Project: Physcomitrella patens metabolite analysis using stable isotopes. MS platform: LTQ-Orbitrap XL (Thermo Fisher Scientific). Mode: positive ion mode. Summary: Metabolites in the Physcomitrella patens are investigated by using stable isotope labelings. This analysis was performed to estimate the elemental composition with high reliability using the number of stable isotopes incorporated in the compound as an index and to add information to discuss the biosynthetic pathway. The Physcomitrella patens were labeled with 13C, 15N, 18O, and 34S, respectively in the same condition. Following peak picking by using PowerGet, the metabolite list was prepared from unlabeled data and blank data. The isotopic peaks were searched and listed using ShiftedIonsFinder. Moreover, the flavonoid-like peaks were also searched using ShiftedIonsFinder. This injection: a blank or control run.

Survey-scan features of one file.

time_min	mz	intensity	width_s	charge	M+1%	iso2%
53.57	420.259	1.9e4	825	-	-	-
53.57	1178.356	1.9e4	246	-	-	-
53.62	658.525	2.0e4	303	-	-	-
53.66	604.406	7.0e4	13	1	30	-
53.66	632.437	4.6e4	24	1	32	-
53.66	609.361	4.5e4	16	1	33	-
53.75	438.270	2.2e4	602	-	-	-
53.88	1101.340	9.0e4	287	-	-	-
53.88	1029.318	6.7e4	298	-	-	-
53.88	1174.358	4.8e4	274	-	-	-
53.88	1177.357	3.0e4	234	-	-	-
53.88	834.558	2.5e4	42	1	46	-
53.88	478.447	2.2e4	87	-	-	-
53.88	718.226	2.2e4	186	-	-	-
53.88	718.510	2.2e4	301	-	-	-
53.93	471.368	3.4e4	340	-	-	-
53.97	555.175	4.6e4	18	-	-	-
53.97	546.437	2.8e4	29	1	34	-
54.05	804.264	2.6e5	193	1	61	40
54.05	522.327	1.9e4	597	-	-	-
54.10	776.233	5.8e5	293	1	71	47
54.14	146.980	2.2e4	117	-	-	-
54.18	584.474	2.5e4	24	-	-	-
54.18	550.504	2.5e4	61	-	-	-
54.18	464.286	2.1e4	548	-	-	-
54.18	730.568	2.0e4	31	-	-	-
54.23	504.360	4.4e4	18	1	36	-
54.27	540.447	4.2e4	24	1	27	-
54.27	790.532	1.9e4	51	-	-	-
54.32	716.229	7.4e4	186	1	47	-
54.32	744.562	3.3e4	162	-	-	-
54.36	468.332	4.7e4	16	1	24	-
54.45	1076.305	2.5e4	324	-	-	-
54.49	496.421	4.8e4	21	1	27	-
54.49	482.296	2.5e4	434	-	-	-
54.54	716.531	3.0e4	103	1	50	-
54.67	632.437	4.8e4	19	1	41	-
54.67	452.395	4.0e4	27	1	31	-
54.67	660.468	3.3e4	19	-	-	-
54.67	646.453	2.6e4	21	-	-	-
54.67	457.350	2.2e4	21	-	-	-
54.67	480.426	2.1e4	24	-	-	-
54.72	256.263	6.6e4	16	1	19	-
54.72	637.392	2.8e4	13	-	-	-
54.81	1104.337	2.8e4	267	-	-	-
54.81	1220.346	2.3e4	279	-	-	-
54.85	616.478	6.0e4	27	1	36	-
54.85	956.689	4.7e4	314	-	-	-
54.85	436.400	4.5e4	21	1	31	-
54.85	408.368	4.4e4	21	-	-	-
54.85	774.573	3.9e4	311	-	-	-
54.85	792.442	3.4e4	295	-	-	-
54.85	1149.325	3.3e4	311	-	-	-
54.85	588.447	2.7e4	24	1	27	-
54.85	984.721	2.4e4	212	-	-	-
54.85	747.545	2.3e4	64	-	-	-
54.85	408.259	2.0e4	458	-	-	-
54.90	882.671	2.5e4	239	1	74	-
54.90	593.402	2.2e4	24	-	-	-
54.90	422.384	1.9e4	66	-	-	-
54.90	624.593	1.9e4	48	1	48	-
55.03	392.373	4.0e4	21	-	-	-
55.03	957.691	3.1e4	319	-	-	-
55.03	364.342	2.1e4	29	-	-	-
55.08	1002.285	3.6e4	316	-	-	-
55.08	730.546	2.4e4	282	-	-	-
55.21	632.437	4.9e4	21	1	34	-
55.21	660.468	2.9e4	21	-	-	-
55.21	637.392	2.5e4	18	1	51	-
55.30	1123.678	2.4e5	21	1	44	15
55.30	1118.723	2.9e4	21	1	67	26
55.34	282.279	1.2e6	15	1	20	1
55.34	594.564	4.9e4	15	1	33	-
55.38	1072.308	1.2e5	316	1	90	-
55.38	1148.326	4.5e4	306	-	-	-
55.38	1222.345	2.5e4	248	-	-	-
55.60	616.442	2.0e4	80	-	-	-
55.95	760.557	7.3e4	160	-	-	-
55.95	788.588	3.6e4	65	-	-	-
55.95	765.512	2.7e4	52	-	-	-
56.12	924.270	3.5e5	369	1	76	-
56.12	851.252	3.0e5	403	1	68	-
56.12	999.290	1.9e5	350	1	79	-
56.12	512.431	4.3e4	33	-	-	-
56.12	854.246	3.9e4	371	-	-	-
56.12	557.489	3.7e4	28	1	26	-
56.12	534.413	2.3e4	30	-	-	-
56.29	998.289	2.1e5	350	-	-	-
56.29	926.268	1.9e5	358	1	57	24
56.29	1074.306	8.5e4	322	-	-	-
56.29	1146.327	5.7e4	303	1	93	-
56.29	758.276	2.3e4	332	-	-	-
56.29	434.420	2.1e4	67	-	-	-
56.33	1001.287	8.7e4	322	-	-	-
56.33	1221.346	2.5e4	245	-	-	-
56.33	832.295	2.4e4	335	1	59	-
56.33	706.510	2.2e4	41	1	26	-
56.33	1150.324	1.9e4	232	1	48	-
56.63	790.248	1.6e5	67	1	59	44
56.63	1086.323	9.1e4	54	1	105	81
56.63	506.478	2.7e4	24	-	-	-
56.68	938.285	2.2e5	57	1	80	59
56.68	793.507	5.8e4	16	1	56	-
56.68	1160.342	4.7e4	46	1	105	86
56.68	806.457	2.6e4	54	-	-	-
56.68	536.488	2.5e4	34	1	34	-
56.68	1234.361	2.2e4	51	-	-	-
56.68	871.180	2.0e4	31	1	67	46
56.72	864.266	2.3e5	46	1	69	46
56.72	1012.304	1.6e5	67	1	82	67
56.72	525.854	3.0e4	29	-	-	-
56.72	1090.320	2.5e4	51	1	47	-
56.72	868.262	2.3e4	44	1	38	-
56.77	527.849	1.8e5	28	1	20	26
56.77	481.817	1.3e5	33	1	29	-
56.77	504.833	6.3e4	26	1	23	-
56.77	486.823	5.8e4	33	1	19	-
56.77	435.360	4.7e4	13	1	35	-
56.77	463.807	3.8e4	28	-	-	-
56.77	244.191	3.3e4	13	-	-	-
56.81	490.817	1.5e6	9	1	11	-
56.81	467.801	8.3e5	7	1	13	-
56.81	508.828	7.3e5	7	-	-	-
56.81	531.844	2.6e5	9	-	-	-
56.81	488.822	2.4e5	9	-	-	-
56.81	465.806	1.4e5	7	-	-	-
56.81	506.833	1.3e5	9	-	-	-
56.84	201.976	7.0e5	9	1	5	37
56.84	184.003	4.3e5	6	-	-	-
56.84	174.953	3.8e5	9	-	-	-
56.84	213.983	2.1e5	9	-	-	-
56.84	181.988	1.2e5	6	-	-	-
56.84	131.930	1.1e5	9	-	-	-
56.84	178.991	9.0e4	9	-	-	-
56.84	170.961	7.7e4	9	-	-	-
56.84	310.857	7.5e4	6	-	-	-
56.84	215.980	6.8e4	9	-	-	-
56.84	142.976	6.4e4	6	-	-	-
56.84	173.960	6.2e4	9	-	-	-
56.84	470.288	5.9e4	9	-	-	-
56.84	140.962	5.8e4	6	-	-	-
56.84	288.946	5.7e4	6	-	-	-
56.84	313.905	3.9e4	9	-	-	-
56.84	225.029	3.8e4	6	-	-	-
56.84	133.927	3.7e4	9	-	-	-
56.84	243.002	3.5e4	9	-	-	-
56.84	320.885	3.2e4	6	-	-	-
56.84	165.983	3.1e4	9	-	-	-
56.84	205.969	2.8e4	9	-	-	-
56.84	578.197	2.8e4	11	-	-	-
56.84	267.978	2.5e4	9	-	-	-
56.84	359.911	2.4e4	6	-	-	-
56.84	271.916	2.4e4	6	-	-	-
56.88	308.858	5.4e4	9	-	-	-
56.88	328.892	2.2e4	7	-	-	-
56.88	308.887	2.1e4	7	-	-	-
56.91	158.961	6.3e5	9	-	-	-
